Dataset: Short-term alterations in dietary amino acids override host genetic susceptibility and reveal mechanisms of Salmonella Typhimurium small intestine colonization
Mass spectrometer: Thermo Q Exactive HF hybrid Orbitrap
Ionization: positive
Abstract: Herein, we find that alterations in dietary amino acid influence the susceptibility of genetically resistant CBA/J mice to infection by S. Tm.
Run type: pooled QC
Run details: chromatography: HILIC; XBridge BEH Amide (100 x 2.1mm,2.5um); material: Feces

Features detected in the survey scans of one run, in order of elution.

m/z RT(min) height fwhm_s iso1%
468.2494 2.95 7.6e5 18 -
74.0964 2.95 1.8e6 1 -
533.2942 2.96 7.3e5 6 -
534.3092 2.96 4.3e5 2 -
74.0964 2.97 1.8e6 4 -
534.3522 2.97 5.3e5 7 -
433.1339 2.97 5.0e5 7 -
126.0219 2.97 1.4e6 4 -
441.3070 2.97 5.1e5 11 -
560.3347 2.98 5.0e5 12 -
417.2341 2.98 4.3e5 5 -
790.9707 2.98 4.2e5 2 -
516.2783 2.99 4.3e5 3 -
533.3447 3.00 1.2e6 7 40
291.0974 3.00 4.8e5 5 -
151.0614 3.01 5.4e5 8 -
533.3493 3.01 2.1e6 9 23
503.1187 3.01 4.0e5 8 28
83.0608 3.02 5.4e5 10 -
438.2386 3.03 3.2e6 22 -
436.1600 3.03 1.8e6 11 -
126.0219 3.03 1.5e6 3 -
533.3628 3.03 5.8e5 5 -
537.3274 3.04 7.0e5 19 -
533.3489 3.05 1.9e6 1 -
126.0219 3.05 1.6e6 2 -
437.1634 3.05 4.2e5 11 -
1041.6059 3.05 6.7e5 10 -
497.3044 3.06 1.4e6 18 -
133.3307 3.06 1.2e6 17 -
530.2195 3.06 6.4e5 20 -
483.2868 3.06 3.9e5 17 -
1035.5944 3.06 7.3e5 13 -
159.1168 3.06 4.8e5 7 -
137.0458 3.07 3.2e6 1 -
536.4586 3.07 6.2e5 20 -
463.2705 3.07 1.5e6 20 -
773.9440 3.07 1.0e6 13 -
129.0725 3.07 4.0e5 22 -
482.2735 3.08 2.3e6 37 -
358.1429 3.08 1.8e6 14 22
496.2724 3.08 9.5e5 19 34
439.2419 3.08 9.0e5 21 -
159.1169 3.08 5.6e5 8 -
283.1076 3.08 4.9e5 9 -
1034.5936 3.09 2.1e6 17 -
114.6190 3.09 1.0e6 17 -
1032.0912 3.09 9.4e5 14 -
114.7304 3.09 5.9e5 17 -
1040.1030 3.10 1.3e6 12 -
783.9592 3.10 4.1e5 2 -
536.3343 3.10 1.9e6 20 -
91.0545 3.10 5.1e5 18 -
782.4576 3.10 1.6e6 7 50
519.2980 3.10 9.0e5 20 -
423.1980 3.10 6.4e5 8 -
105.0699 3.10 4.3e5 19 -
500.2946 3.11 1.6e6 19 -
74.0964 3.11 1.3e6 2 -
774.4461 3.11 7.8e5 8 -
133.3291 3.11 2.2e6 17 -
482.2840 3.11 2.2e6 35 -
133.5799 3.11 5.6e5 20 -
782.9591 3.12 1.2e6 13 64
1041.1051 3.12 9.8e5 16 -
533.2945 3.12 9.4e5 9 -
1046.6018 3.12 5.0e5 15 -
1049.6197 3.12 2.3e6 17 -
500.2840 3.12 1.6e6 19 33
318.1811 3.12 1.4e6 11 -
774.9468 3.12 5.9e5 7 -
1033.0927 3.12 4.6e5 13 -
533.3492 3.13 2.0e6 4 -
158.1540 3.13 4.5e5 7 -
791.4722 3.13 4.0e5 7 -
1049.1181 3.14 4.6e5 7 -
533.3063 3.14 2.5e6 13 -
232.1543 3.14 2.5e6 8 -
184.0639 3.14 1.7e6 2 -
74.0964 3.14 1.4e6 2 -
126.0219 3.14 1.4e6 6 -
253.1281 3.14 4.2e5 4 -
119.0855 3.14 3.9e5 11 -
270.1546 3.15 4.3e5 5 -
229.1183 3.15 1.6e6 6 -
1040.6046 3.15 1.5e6 13 -
516.3173 3.15 7.7e5 7 -
184.0638 3.16 2.8e6 1 -
1029.5744 3.16 2.6e6 16 68
515.2867 3.16 2.0e6 18 -
652.3374 3.16 8.8e5 8 -
760.4773 3.16 7.9e5 10 -
516.2808 3.16 6.9e5 7 -
138.0492 3.16 7.2e5 8 -
534.3093 3.17 6.7e5 2 -
483.2767 3.17 6.6e5 34 -
233.1577 3.17 4.1e5 5 -
337.2524 3.17 4.8e5 15 -
559.3407 3.17 8.5e5 16 -
74.0964 3.18 1.7e6 2 -
154.0975 3.18 1.2e6 10 10
653.3407 3.18 4.2e5 4 -
118.1225 3.19 5.3e5 8 -
362.2108 3.20 4.7e5 12 -
1027.5586 3.20 4.6e5 12 -
104.1070 3.20 4.2e5 9 -
533.3493 3.21 1.5e6 4 31
114.0661 3.21 8.5e5 1 -
548.3443 3.21 6.1e5 16 20
516.2779 3.21 5.0e5 3 -
435.2600 3.22 4.2e5 9 -
74.0964 3.23 2.1e6 3 -
547.3408 3.23 2.0e6 16 -
516.2806 3.23 4.5e5 2 -
407.2387 3.23 3.9e5 8 -
530.3149 3.23 6.5e5 17 -
148.0604 3.24 5.0e5 4 -
139.0502 3.24 1.0e6 6 -
321.1113 3.25 2.5e6 4 16
313.1544 3.25 5.3e5 7 -
434.1373 3.26 1.1e6 6 -
209.1020 3.26 5.7e5 4 -
203.1026 3.27 4.0e5 4 -
458.2018 3.27 1.3e6 7 25
300.1552 3.28 7.0e5 8 -
378.2385 3.29 9.3e5 8 -
546.1926 3.29 6.7e5 4 25
115.0631 3.30 2.6e6 2 -
297.1226 3.30 5.8e5 4 -
434.1702 3.30 4.8e5 4 26
74.0964 3.31 2.6e6 5 -
268.1039 3.31 2.2e6 9 11
513.2707 3.31 5.0e5 13 -
358.2445 3.33 6.6e5 7 25
471.2019 3.33 4.4e5 7 -
512.2675 3.33 1.7e6 14 -
136.0482 3.33 4.1e5 7 -
74.0964 3.35 2.8e6 3 -
530.2976 3.35 2.0e6 14 -
462.2330 3.35 7.1e5 8 -
228.1222 3.35 8.0e5 5 -
113.7581 3.35 7.5e5 8 13
114.3753 3.36 7.1e5 8 -
92.0372 3.36 9.2e5 2 -
94.0654 3.37 1.8e6 6 9
539.3225 3.38 2.1e6 13 34
742.4163 3.38 1.6e6 7 39
445.1127 3.38 1.3e6 9 -
265.1546 3.39 5.4e5 7 -
302.1961 3.40 5.3e5 5 -
366.1519 3.40 2.0e6 4 18
448.0955 3.41 6.2e5 5 -
466.1345 3.41 6.9e5 8 27
449.2757 3.41 4.6e5 10 -
447.0920 3.42 2.7e6 8 -
769.3652 3.43 1.3e6 9 48
534.3477 3.43 4.6e5 4 -
771.3814 3.44 8.6e5 12 52
174.1489 3.44 8.4e5 8 21
330.2386 3.44 1.8e6 7 19
114.0686 3.44 1.3e6 2 -
342.2386 3.44 1.1e6 18 22
166.0724 3.44 7.0e5 4 -
261.0903 3.45 1.1e6 6 -
415.2913 3.45 4.9e5 8 -
516.3212 3.45 4.6e5 3 -
533.2741 3.45 5.8e5 4 26
534.3522 3.48 9.2e5 5 -
166.0724 3.48 6.1e5 5 -
171.1168 3.49 4.5e5 3 -
312.1301 3.49 4.5e5 7 -
279.1703 3.51 9.2e5 11 -
533.2808 3.52 6.8e5 4 -
516.2761 3.52 5.7e5 8 -
533.2880 3.52 1.2e6 6 -
533.2694 3.52 8.0e5 2 -
533.3911 3.52 7.0e5 2 -
185.0962 3.53 4.3e5 4 -
534.2971 3.54 4.6e5 2 -
126.0219 3.55 1.5e6 7 -
516.3203 3.56 7.6e5 3 -
338.2558 3.56 4.2e5 18 -
1042.6065 3.56 5.8e5 2 -
174.1238 3.57 6.6e5 6 -
533.4143 3.58 4.3e5 6 -
533.2726 3.59 9.9e5 3 -
131.0855 3.59 6.2e5 16 -
534.3523 3.59 1.4e6 3 -
119.0855 3.59 7.8e5 13 -
126.0220 3.60 1.4e6 2 -
210.1359 3.60 5.0e5 13 -
533.4034 3.60 4.2e5 3 -
534.2972 3.60 5.7e5 4 -
533.3700 3.61 1.1e6 5 -
181.1012 3.61 4.4e5 2 -
534.3044 3.62 1.6e6 14 -
498.2669 3.62 3.9e5 7 -
1042.1065 3.62 8.2e5 7 -
208.0639 3.63 7.9e5 19 -
516.3209 3.63 6.3e5 5 -
227.1430 3.63 1.3e6 19 -
159.1169 3.63 7.3e5 19 -
175.1482 3.63 3.9e5 9 -
533.3629 3.64 1.4e6 18 -
536.4725 3.64 6.4e5 22 -
133.1011 3.64 4.3e5 7 -
1040.6050 3.64 3.6e6 18 -
537.3275 3.65 1.7e6 21 -
129.0740 3.65 4.2e5 22 -
533.0944 3.65 5.8e5 12 -
533.5499 3.65 5.2e5 12 -
534.2976 3.65 5.0e5 3 -
519.2979 3.66 1.4e6 23 -
105.0699 3.66 7.3e5 19 -
227.1794 3.66 4.0e5 16 -
142.0778 3.67 7.1e5 19 -
130.0975 3.67 1.6e6 9 -
464.2738 3.67 8.5e5 17 -
141.0699 3.67 6.8e5 12 -
1049.1181 3.67 2.7e6 10 -
1041.6061 3.67 1.8e6 16 27
155.0855 3.67 8.9e5 16 -
133.3307 3.68 3.2e6 19 -
533.3563 3.68 2.7e6 20 30
133.5815 3.68 8.4e5 20 -
516.3210 3.68 6.1e5 5 -
533.5571 3.68 5.2e5 15 -
537.4704 3.68 5.0e5 22 -
1040.1034 3.68 3.6e6 16 80
199.1482 3.68 9.7e5 19 -
143.0856 3.68 8.7e5 19 -
114.6203 3.68 6.4e5 14 -
118.0649 3.68 4.4e5 4 -
185.1326 3.69 7.9e5 13 -
1033.0928 3.69 6.9e5 6 -
825.5076 3.69 4.3e5 5 -
209.1325 3.69 2.5e6 20 -
157.1013 3.69 1.2e6 19 -
128.0620 3.69 9.2e5 19 -
104.1070 3.69 9.2e5 1 -
464.2632 3.69 9.0e5 18 -
145.1012 3.70 8.5e5 7 -
171.1168 3.70 7.3e5 13 -
263.1424 3.70 6.8e5 8 -
213.1638 3.70 4.9e5 5 -
560.3355 3.70 4.8e5 13 -
197.1325 3.70 4.5e5 14 -
126.0219 3.70 1.6e6 11 -
183.1169 3.70 1.1e6 19 -
115.0541 3.70 5.3e5 13 -
1032.0914 3.70 1.6e6 11 -
536.4588 3.70 1.6e6 20 -
530.2196 3.70 1.5e6 22 -
530.2061 3.70 7.9e5 21 -
114.6190 3.71 2.1e6 19 7
133.5799 3.71 1.4e6 22 -
559.3406 3.71 1.2e6 21 -
114.7304 3.71 1.2e6 19 -
91.0545 3.71 9.6e5 17 -
116.5108 3.71 6.6e5 19 -
129.0725 3.71 6.1e5 23 -
531.2142 3.71 5.1e5 20 -
156.0934 3.71 4.5e5 5 -
124.5700 3.71 3.9e5 13 -
211.1481 3.71 6.8e5 3 -
129.0698 3.71 6.3e5 7 -
533.1010 3.71 6.1e5 9 -
515.3159 3.72 1.0e6 23 -
179.0856 3.72 5.1e5 19 -
501.2877 3.73 9.1e5 20 -
171.1168 3.73 7.2e5 4 -
167.0857 3.73 3.9e5 5 -
337.2524 3.73 1.5e6 19 -
319.2420 3.74 6.7e5 12 28
537.3370 3.74 5.6e5 10 -
194.1091 3.74 4.2e5 5 -
516.2809 3.74 6.1e5 13 -
533.3848 3.74 8.3e5 3 -
169.1012 3.74 8.2e5 18 -
427.2915 3.77 9.0e5 10 -
533.3877 3.77 4.4e5 3 -
534.3609 3.77 4.2e5 4 -
533.3494 3.81 2.9e6 1 -
538.2805 3.81 1.2e6 77 -
364.2229 3.81 4.1e5 7 -
531.3098 3.82 3.2e6 14 30
512.3446 3.83 5.7e5 8 -
497.3045 3.84 4.5e5 22 -
316.2230 3.84 1.6e6 8 -
104.3766 3.84 1.4e6 8 -
298.1144 3.85 1.1e6 7 -
218.1387 3.85 7.1e5 6 -
533.3629 3.85 3.9e5 2 -
103.8373 3.86 7.0e5 8 -
103.8385 3.86 1.6e6 8 -
265.1546 3.86 1.3e6 7 -
207.2068 3.86 6.2e5 4 -
104.3777 3.86 6.1e5 8 -
126.0661 3.88 6.1e5 7 -
782.4571 3.88 4.9e5 6 70
106.1112 3.88 1.9e6 7 -
336.1373 3.88 9.2e5 7 -
114.0661 3.88 6.1e5 6 -
514.2832 3.88 5.0e5 9 -
533.3492 3.89 1.2e6 6 -
188.0918 3.89 3.9e5 6 -
539.2840 3.90 3.9e5 16 -
556.2973 3.90 2.8e6 6 28
74.0964 3.90 1.7e6 9 -
533.2943 3.91 3.9e5 6 -
502.3231 3.92 6.8e5 7 -
746.4615 3.92 4.3e5 8 57
160.1332 3.93 1.7e6 3 -
561.3565 3.95 1.2e6 8 28
614.3506 3.96 1.8e6 10 33
160.1332 3.97 2.0e6 3 -
74.0964 3.97 1.9e6 3 -
374.2760 3.97 4.0e5 8 28
160.1334 3.99 1.3e6 2 -
149.1366 3.99 8.5e5 8 7
134.1287 4.00 6.0e5 3 -
213.1016 4.00 4.2e5 7 -
92.0372 4.01 8.5e5 5 -
293.1130 4.01 5.1e5 6 18
134.1288 4.02 5.8e5 3 9
105.1104 4.03 2.1e6 2 -
289.2233 4.04 5.2e5 13 -
797.4679 4.04 1.1e6 9 47
519.3098 4.07 1.9e6 13 27
360.2604 4.07 8.3e5 7 -
513.2995 4.07 7.0e5 12 -
118.0861 4.07 4.6e5 8 7
496.2727 4.07 8.9e5 15 -
92.0372 4.07 7.8e5 39 -
478.2622 4.09 5.3e5 16 -
302.2075 4.11 1.1e6 9 16
565.1553 4.11 9.0e5 8 28
140.0707 4.11 1.8e6 2 -
74.0964 4.12 2.9e6 2 -
74.0964 4.15 3.2e6 3 -
228.0980 4.15 1.9e6 2 -
304.1755 4.15 2.2e6 6 15
286.1398 4.15 5.7e5 12 -
286.1509 4.16 7.7e5 6 13
467.2501 4.16 6.1e5 6 25
434.3265 4.18 2.2e6 11 29
263.1424 4.18 9.0e5 6 -
339.1411 4.18 5.7e5 6 16
413.2757 4.19 8.8e5 8 22
514.2835 4.19 6.8e5 12 -
550.3238 4.19 4.1e5 14 21
250.0798 4.20 1.0e6 9 -
270.1924 4.20 9.5e5 8 15
549.3205 4.21 1.4e6 14 -
114.0662 4.21 5.9e5 14 -
316.2230 4.22 9.5e5 8 17
359.1348 4.22 4.7e5 7 19
507.2735 4.22 4.5e5 6 -
266.1580 4.23 4.0e5 6 -
265.1547 4.24 2.6e6 6 -
295.1653 4.25 2.0e6 7 -
328.2230 4.25 1.8e6 13 -
533.2723 4.26 1.0e6 8 -
141.0340 4.26 2.0e6 2 -
90.0917 4.26 1.2e6 7 -
148.0427 4.28 1.9e6 32 -
138.0492 4.30 6.7e5 3 -
254.1387 4.30 4.4e5 7 -
74.0964 4.30 3.5e6 8 -
548.2962 4.30 5.6e5 7 32
431.2865 4.30 5.2e5 6 22
500.1668 4.30 1.8e6 5 21
447.0922 4.30 5.7e5 8 -
313.1254 4.31 5.6e5 6 -
630.3820 4.31 4.4e5 10 -
537.1689 4.31 1.6e6 6 -
273.0762 4.32 1.9e6 7 -
84.0813 4.32 7.0e5 2 -
291.0700 4.32 1.7e6 8 11
270.0913 4.32 5.4e5 7 -
295.0582 4.34 6.1e5 8 12
563.1389 4.34 3.9e5 5 23
287.1463 4.34 2.0e6 4 12
84.0813 4.34 9.3e5 1 -
541.1570 4.34 1.0e6 6 -
559.1508 4.34 5.1e5 5 -
127.1230 4.36 1.9e6 7 7
329.1397 4.36 4.9e5 5 10
332.1245 4.37 1.6e6 5 11
120.1019 4.37 6.1e5 7 -
219.1817 4.38 4.2e5 5 12
134.1176 4.39 4.2e5 6 7
336.1917 4.39 5.7e5 7 -
161.1367 4.40 1.0e6 1 -
152.0568 4.40 8.8e5 2 -
361.2557 4.41 6.9e5 6 17
161.1367 4.41 7.4e5 3 -
138.0551 4.42 6.8e5 1 -
302.2074 4.42 1.1e6 21 -
498.2817 4.43 4.9e5 6 24
